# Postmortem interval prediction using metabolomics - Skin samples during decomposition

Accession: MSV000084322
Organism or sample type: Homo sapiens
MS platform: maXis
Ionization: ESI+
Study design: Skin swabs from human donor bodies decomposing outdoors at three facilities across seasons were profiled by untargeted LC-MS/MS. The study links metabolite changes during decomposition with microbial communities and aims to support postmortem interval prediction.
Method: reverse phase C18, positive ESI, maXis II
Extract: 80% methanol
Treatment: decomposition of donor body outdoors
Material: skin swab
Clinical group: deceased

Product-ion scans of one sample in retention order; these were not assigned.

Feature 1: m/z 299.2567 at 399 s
83.088 4
97.100 11
99.036 5
107.087 5
109.091 5
111.096 5
113.092 5
121.062 5
121.102 8
123.098 5
123.121 5
125.131 7
137.099 7
139.150 5
141.126 9
142.133 4
143.108 5
143.134 5
149.132 5
157.116 5
169.147 5
179.177 5
185.150 4
193.147 9
197.176 6
235.205 5
239.239 4
245.214 6
253.257 7
263.240 13
264.247 5
279.230 8
281.246 8
297.166 5
297.227 13
299.257 100

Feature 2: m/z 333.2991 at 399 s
85.104 5
89.063 16
91.050 14
99.104 4
99.119 4
100.120 3
107.049 5
107.071 4
111.110 4
127.138 5
127.152 6
133.081 11
134.079 6
149.031 5
149.054 32
150.059 4
151.098 100
152.095 13
153.111 4
227.187 4
240.272 20
241.259 6
271.259 5
273.219 4
311.196 5
315.107 5
316.235 7
331.268 4

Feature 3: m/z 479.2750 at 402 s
137.001 19
172.998 6
175.017 5
191.010 10
193.058 12
200.991 11
219.005 100
220.009 4
237.015 9
249.122 7
275.066 13
293.078 15
349.141 27
405.201 32
406.202 7
423.202 15
424.223 5
465.372 7
477.314 4
479.275 95

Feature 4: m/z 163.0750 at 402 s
84.026 15
105.036 62
163.071 100

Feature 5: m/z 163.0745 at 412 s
105.031 50
135.034 7
163.071 100

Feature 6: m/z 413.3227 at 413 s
110.109 4
158.107 2
165.130 2
175.059 2
175.147 2
190.156 2
199.137 3
203.171 2
205.111 2
211.101 2
213.147 2
213.161 2
225.105 2
229.143 3
231.086 2
249.219 2
255.227 3
271.196 3
273.201 2
273.275 2
298.086 3
316.203 3
325.256 3
370.262 2
379.340 2
393.339 3
395.161 2
395.364 3
396.340 2
405.268 2
410.293 2
411.064 3
411.230 3
411.259 3
411.328 2
413.321 100

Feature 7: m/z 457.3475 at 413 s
126.094 2
157.107 2
175.090 3
187.108 2
189.156 2
207.169 5
229.111 2
229.134 4
229.163 3
230.160 2
231.157 5
231.180 4
232.186 3
233.156 4
235.200 2
247.161 3
267.220 2
271.080 4
277.085 3
282.215 2
286.156 2
299.149 3
317.168 2
329.214 2
396.366 2
397.302 3
399.306 2
411.318 3
413.341 2
437.319 4
438.303 2
438.346 4
440.359 3
455.245 3
455.353 25
457.350 100

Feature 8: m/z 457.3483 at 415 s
87.029 2
95.048 2
124.120 2
125.143 2
163.063 2
175.152 2
176.141 2
179.070 2
189.162 3
207.154 2
207.174 6
209.059 2
213.757 2
231.143 2
231.172 2
231.192 3
233.246 2
234.153 2
243.179 2
243.224 2
249.146 2
265.159 2
297.189 2
299.229 2
325.125 4
327.159 2
329.213 2
331.194 2
338.279 2
353.299 2
399.283 2
420.318 2
437.315 2
455.293 7
455.346 11
457.348 100

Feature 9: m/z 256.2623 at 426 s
85.095 5
95.085 3
96.081 3
102.090 5
107.083 4
111.119 4
123.121 3
129.086 3
143.099 4
161.097 3
163.040 3
163.076 3
173.128 3
177.170 4
181.157 1
185.150 3
186.180 4
187.112 3
199.176 5
219.185 3
219.205 4
237.227 11
238.218 2
256.260 100

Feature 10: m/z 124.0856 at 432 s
97.062 4
124.087 100

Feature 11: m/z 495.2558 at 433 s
95.086 3
121.105 5
131.086 3
184.066 2
217.160 4
263.058 3
266.135 4
277.210 2
281.131 3
309.050 4
313.276 2
319.235 4
327.053 4
337.125 2
355.231 3
359.239 2
365.118 3
378.260 2
383.098 5
383.141 7
384.139 3
398.201 3
431.348 2
439.182 23
439.301 3
440.160 6
440.205 8
441.202 3
449.313 3
461.391 4
475.363 5
479.387 3
492.319 3
493.226 2
493.323 21
495.257 100

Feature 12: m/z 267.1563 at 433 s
123.095 11
165.071 5
211.079 13
249.151 15
250.158 6
265.134 19
265.238 8
267.155 100

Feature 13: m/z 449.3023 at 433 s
111.121 68
115.081 40
133.091 57
135.120 46
163.142 45
165.090 32
175.106 53
177.100 64
189.132 55
220.131 56
227.143 57
243.150 58
261.139 46
263.174 32
289.227 51
323.248 31
365.318 41
386.224 51
387.295 43
396.330 34
401.342 29
402.302 72
403.356 46
404.317 38
410.282 31
411.311 31
411.363 38
413.342 69
429.310 41
429.397 42
431.308 35
433.319 29
447.178 50
447.245 34
447.314 100
447.364 63

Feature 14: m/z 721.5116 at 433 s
124.088 6
155.000 8
159.034 7
160.053 7
161.117 6
184.077 6
201.112 6
239.047 6
240.131 8
243.106 7
247.208 6
261.185 7
267.161 7
281.139 7
283.177 5
305.163 8
307.260 9
337.094 7
337.129 6
338.071 5
343.179 6
348.199 8
355.295 5
395.278 6
407.203 6
417.316 5
422.229 5
479.116 9
479.228 8
479.255 7
511.295 6
513.239 7
718.434 7
719.356 9
719.486 9
721.515 100

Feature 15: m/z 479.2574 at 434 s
97.033 9
151.059 8
175.106 14
195.126 8
207.110 6
233.046 9
244.227 7
261.102 10
261.218 9
276.193 6
297.199 7
307.156 8
313.291 6
321.227 9
325.191 9
337.108 7
343.227 12
359.231 7
371.323 6
389.328 8
394.344 6
413.225 7
415.358 10
421.148 6
423.132 10
423.185 6
423.213 13
459.275 6
460.235 10
461.329 12
476.340 7
477.190 6
477.230 21
477.307 19
477.348 25
479.264 100

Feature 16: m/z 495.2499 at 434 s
107.076 13
117.100 18
161.060 18
177.094 17
179.143 14
186.100 16
211.135 13
261.084 18
261.124 13
263.067 12
267.119 13
283.215 18
291.190 16
309.131 16
327.074 14
338.088 15
345.211 13
355.231 18
362.248 26
365.175 12
383.124 20
383.158 13
384.066 12
387.270 13
411.294 15
429.288 15
439.143 14
439.208 26
440.194 17
449.343 13
475.358 30
476.378 21
479.395 15
493.191 16
493.271 41
493.335 100

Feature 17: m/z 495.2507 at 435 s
101.062 3
117.084 1
123.040 2
125.130 2
137.127 2
140.110 2
153.053 2
207.082 1
211.092 1
221.116 3
251.025 2
265.156 2
284.151 1
284.873 2
294.213 1
306.159 2
327.068 2
333.842 2
337.085 1
371.324 2
383.135 4
383.331 2
391.267 3
437.359 2
439.134 4
439.180 10
440.195 2
441.187 2
450.211 2
453.330 2
457.197 2
458.355 2
492.952 2
493.326 12
493.406 2
495.254 100

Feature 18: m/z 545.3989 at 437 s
85.063 1
97.080 1
115.064 1
133.091 1
146.095 1
175.133 1
177.112 1
191.065 1
207.142 1
219.048 1
233.068 1
234.076 1
261.102 1
271.151 1
276.012 1
294.327 1
309.021 1
314.271 1
325.986 1
332.394 1
333.238 1
337.013 1
337.103 11
338.097 2
340.279 1
369.184 1
371.257 1
386.202 1
411.308 1
509.377 1
525.421 1
541.925 1
542.452 1
543.296 1
543.394 1
545.400 100

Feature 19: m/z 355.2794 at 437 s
133.098 8
189.171 11
247.241 11
255.221 11
265.261 10
269.123 7
283.226 8
285.250 13
289.258 8
299.250 5
310.315 13
313.165 7
331.306 10
332.317 14
339.252 9
339.287 10
353.222 14
353.254 13
355.279 100

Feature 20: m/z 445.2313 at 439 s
91.050 7
95.049 8
109.091 9
129.065 8
158.099 8
171.142 8
175.142 10
177.029 14
184.089 8
191.114 10
197.127 11
203.110 11
224.168 9
233.084 15
240.093 7
287.205 7
295.150 8
296.225 8
299.206 7
315.063 10
316.104 7
317.179 8
333.074 8
343.164 8
389.136 9
389.180 13
389.250 14
409.332 7
411.317 7
425.321 7
429.262 8
429.308 7
443.136 8
443.274 29
443.336 98
445.235 100

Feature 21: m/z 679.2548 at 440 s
337.103 48
338.103 7
365.135 100
366.137 16
367.143 5
677.246 3

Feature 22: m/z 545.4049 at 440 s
152.087 5
177.095 7
188.047 8
215.179 7
233.078 17
233.158 7
234.079 5
235.102 6
245.152 9
247.195 6
249.092 5
255.048 4
261.097 5
311.160 7
314.060 5
319.056 12
321.249 6
328.266 6
337.025 9
337.103 65
337.194 3
337.241 4
338.098 13
338.126 8
348.143 7
358.305 6
365.126 4
370.164 4
377.233 7
488.320 7
503.331 6
525.317 8
527.432 6
543.395 10
543.515 6
545.402 100

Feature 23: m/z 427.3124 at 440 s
91.052 16
95.083 12
97.064 17
97.106 16
123.095 13
136.076 12
151.102 11
171.118 12
185.136 15
202.132 18
213.082 9
213.160 10
221.130 17
223.151 10
243.207 11
261.251 17
269.196 25
287.195 9
289.223 12
294.121 13
298.321 12
299.249 14
301.238 10
325.325 11
327.241 11
340.230 10
340.275 22
353.289 14
381.328 14
382.303 11
397.311 13
409.300 19
425.252 10
425.331 10
425.360 12
427.307 100

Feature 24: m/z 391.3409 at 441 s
115.073 22
127.145 22
133.093 7
134.085 14
149.023 44
171.090 12
177.114 27
195.091 17
195.124 39
201.171 18
222.091 31
247.173 21
280.148 19
357.287 22
371.318 9
374.287 12
386.768 4
389.113 16
389.165 19
389.238 18
389.287 21
391.336 100

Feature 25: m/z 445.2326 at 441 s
97.027 7
135.118 7
143.107 7
169.092 8
173.127 7
185.132 8
189.166 9
191.102 7
213.121 7
217.201 8
220.142 8
223.124 8
233.076 22
233.126 7
236.201 8
246.162 9
259.045 11
271.247 7
287.075 7
290.130 7
304.256 7
313.215 8
329.293 7
333.083 9
345.168 8
367.354 8
389.138 9
389.178 8
397.328 11
403.362 7
425.292 7
425.341 10
429.282 7
443.245 9
443.325 74
445.227 100

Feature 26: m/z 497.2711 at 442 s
95.085 5
110.101 5
122.099 5
161.114 6
163.140 4
167.079 4
179.149 4
183.163 5
185.137 5
193.085 5
196.143 4
220.202 5
245.071 4
249.220 4
251.179 4
261.105 11
269.139 8
277.216 10
295.225 19
324.290 4
327.149 5
365.128 5
385.148 15
395.230 4
413.348 8
427.354 4
440.331 4
441.132 8
441.199 25
442.216 9
477.303 6
477.406 4
494.215 4
495.255 18
495.331 8
497.270 100

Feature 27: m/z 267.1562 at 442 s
109.096 100
189.128 54
250.150 19
250.177 21

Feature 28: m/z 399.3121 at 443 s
110.109 7
111.122 4
165.205 1
173.094 6
175.105 6
220.162 5
221.192 4
222.958 4
245.144 6
269.062 5
279.265 9
289.232 4
298.266 5
299.122 3
300.266 3
309.188 7
311.301 6
318.308 6
325.187 6
359.140 4
363.137 4
369.259 4
379.326 9
380.317 11
381.273 3
381.329 6
382.322 4
397.240 2
397.292 15
397.340 8
399.309 100

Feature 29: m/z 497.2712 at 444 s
81.055 6
115.065 6
131.069 8
139.105 6
165.087 7
165.125 8
173.106 8
175.111 6
183.175 7
189.102 6
225.195 6
227.118 10
241.197 6
261.119 13
269.129 8
277.185 8
277.216 27
279.230 6
295.227 11
296.222 6
296.244 6
351.176 7
354.133 6
385.143 11
399.355 8
437.308 6
441.177 17
441.213 17
442.219 7
457.308 9
477.347 10
478.399 6
479.282 7
495.194 7
495.366 14
497.268 100

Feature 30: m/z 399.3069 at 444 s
111.117 6
177.049 5
186.136 6
188.107 6
197.133 8
213.074 7
214.158 5
225.167 6
240.232 3
259.815 3
261.095 8
299.231 6
326.304 3
338.101 6
341.310 7
359.251 5
361.288 6
379.210 4
379.330 29
380.315 5
381.245 6
382.371 6
383.052 2
397.212 14
397.299 8
397.339 5
399.303 100

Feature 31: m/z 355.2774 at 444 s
117.065 69
118.090 91
125.088 54
133.103 75
143.089 15
181.061 79
215.112 70
217.203 75
237.157 81
256.241 48
258.849 42
271.159 46
315.213 63
316.215 22
320.306 55
331.265 91
331.300 86
332.297 100
332.319 80
335.276 29
337.299 72
353.261 42
353.296 57

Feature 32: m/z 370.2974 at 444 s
95.048 17
95.085 30
161.104 32
174.977 21
213.159 21
240.048 17
243.171 21
245.232 32
305.236 15
324.300 40
324.330 56
325.319 12
368.346 49
370.301 100

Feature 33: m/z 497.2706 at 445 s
95.085 26
107.076 12
125.088 11
137.103 11
151.098 12
177.127 13
178.129 10
189.110 14
223.136 15
224.053 11
250.221 8
251.107 16
277.182 16
277.219 27
278.177 9
278.220 19
279.203 10
283.142 10
295.162 10
295.194 8
295.227 28
296.233 10
309.027 8
314.249 9
322.313 9
324.292 10
331.231 9
347.151 12
381.312 8
385.124 9
435.327 8
437.346 9
477.401 10
495.251 10
495.407 13
497.267 100

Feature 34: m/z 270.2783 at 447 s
101.060 14
121.103 14
125.092 10
161.137 15
171.142 17
183.083 9
185.150 9
203.186 11
233.220 13
251.252 13
252.196 15
270.276 100

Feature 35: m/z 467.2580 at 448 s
127.033 8
133.087 7
149.094 9
153.159 8
157.095 6
192.113 9
193.106 6
196.102 6
201.161 7
215.169 6
219.146 8
221.132 7
225.110 9
229.161 7
247.093 8
257.091 7
295.214 5
298.238 6
307.254 7
321.242 6
322.249 9
326.242 8
365.169 6
387.301 6
415.304 5
420.360 9
421.344 6
425.387 10
447.363 10
448.364 6
449.250 6
449.358 8
465.243 6
465.303 7
465.362 17
467.263 100

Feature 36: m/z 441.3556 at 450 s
91.056 44
93.068 48
95.090 100
107.085 72
112.122 51
121.064 54
122.098 43
123.111 61
147.118 67
155.145 58
161.122 58
173.141 56
175.144 48
177.110 60
177.168 78
213.157 49
225.163 62
233.162 50
235.127 75
285.187 52
293.217 90
301.136 70
303.277 44
313.226 44
314.249 58
324.269 47
357.287 68
406.345 47
413.301 48
421.312 70
423.330 73
423.367 53
424.328 95
424.360 77
425.352 69
439.351 86

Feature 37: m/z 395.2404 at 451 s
109.083 29
133.105 17
147.095 22
149.123 19
157.097 21
165.051 19
167.136 11
174.136 17
185.131 22
189.135 29
195.123 24
197.137 16
233.228 13
235.249 15
239.136 14
241.198 19
251.134 18
265.099 20
267.060 15
275.132 21
275.234 14
285.276 12
289.310 16
293.199 17
307.270 14
315.222 16
315.299 16
329.291 13
331.214 18
339.100 22
341.257 21
343.295 21
371.198 13
379.318 19
393.364 12
395.245 100

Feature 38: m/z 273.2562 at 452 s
143.942 59
149.135 78
150.135 28
163.146 70
177.157 72
191.177 100
255.214 52

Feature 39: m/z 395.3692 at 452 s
145.088 25
145.106 21
146.087 19
160.190 6
171.112 18
173.126 10
175.138 17
199.114 25
201.151 22
203.175 5
213.155 17
217.210 15
227.178 17
239.154 27
247.153 24
248.253 15
255.206 18
281.042 13
285.166 18
289.297 17
291.021 12
318.210 13
337.018 4
354.288 15
375.306 14
376.310 16
377.223 22
377.322 30
380.319 25
393.298 12
393.340 11
395.364 100

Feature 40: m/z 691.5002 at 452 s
107.086 7
112.863 4
124.093 5
233.066 7
261.111 10
262.113 8
293.209 6
323.200 4
337.098 21
343.237 5
345.202 4
347.167 4
349.192 4
359.191 5
359.268 4
377.232 5
395.240 7
397.182 4
415.215 6
416.202 4
423.324 4
429.252 5
450.378 5
455.305 4
464.426 4
479.202 5
481.284 4
482.256 6
486.352 4
510.280 4
656.434 4
674.420 4
688.507 7
689.338 4
689.448 8
691.494 100
